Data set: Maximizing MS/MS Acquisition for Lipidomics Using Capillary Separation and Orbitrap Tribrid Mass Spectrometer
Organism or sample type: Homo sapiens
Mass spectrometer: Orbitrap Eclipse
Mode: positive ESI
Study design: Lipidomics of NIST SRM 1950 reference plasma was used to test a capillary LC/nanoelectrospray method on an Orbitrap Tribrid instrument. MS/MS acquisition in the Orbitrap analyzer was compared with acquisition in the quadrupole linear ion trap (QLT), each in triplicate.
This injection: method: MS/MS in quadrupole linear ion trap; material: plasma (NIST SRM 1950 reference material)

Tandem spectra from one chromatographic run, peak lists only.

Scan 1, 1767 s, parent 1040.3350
188.064 = 33% / 285.011 = 74% / 287.093 = 43% / 299.038 = 100% / 341.844 = 33% / 354.926 = 75% / 355.388 = 30% / 355.778 = 30% / 356.196 = 42% / 357.191 = 29% / 359.006 = 69% / 359.963 = 58% / 466.935 = 34% / 524.886 = 43% / 527.244 = 30% / 542.031 = 28% / 552.068 = 62% / 638.601 = 38%

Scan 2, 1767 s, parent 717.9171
184.126 = 100% / 184.776 = 5% / 356.683 = 5% / 358.809 = 9% / 386.737 = 11% / 427.767 = 4% / 428.807 = 16% / 470.814 = 8% / 484.963 = 4% / 485.729 = 4% / 495.889 = 7% / 512.910 = 23% / 516.761 = 4% / 523.938 = 12% / 565.845 = 4% / 580.859 = 13% / 593.894 = 5% / 607.948 = 5%

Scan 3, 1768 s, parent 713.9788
354.801 = 29% / 382.921 = 56% / 397.681 = 23% / 398.748 = 29% / 424.746 = 84% / 425.057 = 40% / 439.904 = 42% / 466.902 = 77% / 481.818 = 42% / 482.198 = 39% / 508.922 = 100% / 512.756 = 36% / 534.960 = 22% / 540.774 = 21% / 562.946 = 24% / 576.911 = 39% / 577.281 = 33% / 603.917 = 29%

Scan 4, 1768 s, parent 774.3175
86.095 = 5% / 146.985 = 4% / 184.085 = 100% / 185.045 = 4% / 314.332 = 2% / 315.358 = 11% / 316.354 = 11% / 385.246 = 4% / 571.625 = 3% / 593.601 = 7% / 652.657 = 2% / 717.544 = 4%

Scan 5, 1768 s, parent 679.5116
86.076 = 6% / 184.032 = 100% / 185.066 = 21% / 325.837 = 4% / 383.268 = 6% / 436.206 = 5% / 452.334 = 5% / 511.115 = 8% / 511.460 = 6% / 567.303 = 10% / 567.607 = 7% / 589.814 = 6% / 590.525 = 5% / 605.470 = 6% / 623.465 = 11% / 643.595 = 5% / 661.244 = 10% / 661.563 = 31%

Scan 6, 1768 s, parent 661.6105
74.017 = 100% / 184.055 = 14% / 311.164 = 10% / 361.185 = 8% / 411.919 = 17% / 425.883 = 10% / 453.737 = 20% / 468.710 = 20% / 482.834 = 9% / 495.903 = 40% / 509.748 = 9% / 510.521 = 19% / 510.899 = 25% / 524.809 = 12% / 537.736 = 26% / 538.087 = 33% / 577.864 = 9% / 619.893 = 44%

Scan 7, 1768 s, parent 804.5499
86.115 = 13% / 125.057 = 2% / 147.003 = 13% / 184.116 = 100% / 185.042 = 22% / 186.043 = 9% / 313.339 = 3% / 343.290 = 3% / 344.331 = 2% / 385.285 = 4% / 495.284 = 4% / 551.348 = 4% / 599.571 = 6% / 607.440 = 5% / 621.587 = 66% / 622.200 = 2% / 663.479 = 2% / 745.565 = 25%

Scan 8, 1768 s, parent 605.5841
81.021 = 3% / 97.085 = 4% / 109.033 = 4% / 121.073 = 3% / 225.212 = 4% / 299.098 = 11% / 300.261 = 38% / 301.257 = 24% / 346.409 = 18% / 347.335 = 38% / 348.317 = 32% / 383.050 = 4% / 383.385 = 4% / 439.224 = 28% / 495.359 = 100% / 551.376 = 46% / 572.592 = 69% / 589.578 = 4%

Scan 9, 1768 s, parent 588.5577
67.099 = 6% / 69.023 = 5% / 71.050 = 8% / 81.024 = 8% / 83.066 = 8% / 85.048 = 8% / 109.125 = 7% / 121.102 = 5% / 123.146 = 6% / 135.104 = 5% / 225.172 = 17% / 243.106 = 8% / 254.248 = 10% / 272.172 = 14% / 299.257 = 85% / 346.302 = 100% / 356.784 = 7% / 570.554 = 69%

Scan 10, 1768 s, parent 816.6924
86.108 = 6% / 124.941 = 3% / 184.083 = 100% / 185.018 = 27% / 186.094 = 14% / 633.502 = 4% / 757.573 = 8%

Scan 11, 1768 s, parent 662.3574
66.926 = 5% / 74.033 = 15% / 74.967 = 6% / 81.093 = 8% / 83.003 = 7% / 121.015 = 8% / 159.065 = 19% / 184.006 = 10% / 289.233 = 9% / 337.278 = 22% / 339.262 = 71% / 363.156 = 24% / 407.153 = 13% / 545.275 = 33% / 545.675 = 7% / 627.422 = 100% / 645.116 = 10% / 645.425 = 7%

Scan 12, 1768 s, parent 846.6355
71.017 = 5% / 86.086 = 12% / 146.992 = 5% / 183.775 = 3% / 184.106 = 100% / 221.024 = 2% / 225.006 = 3% / 286.170 = 4% / 429.288 = 2% / 641.648 = 7% / 663.571 = 22% / 786.690 = 3% / 787.552 = 39%
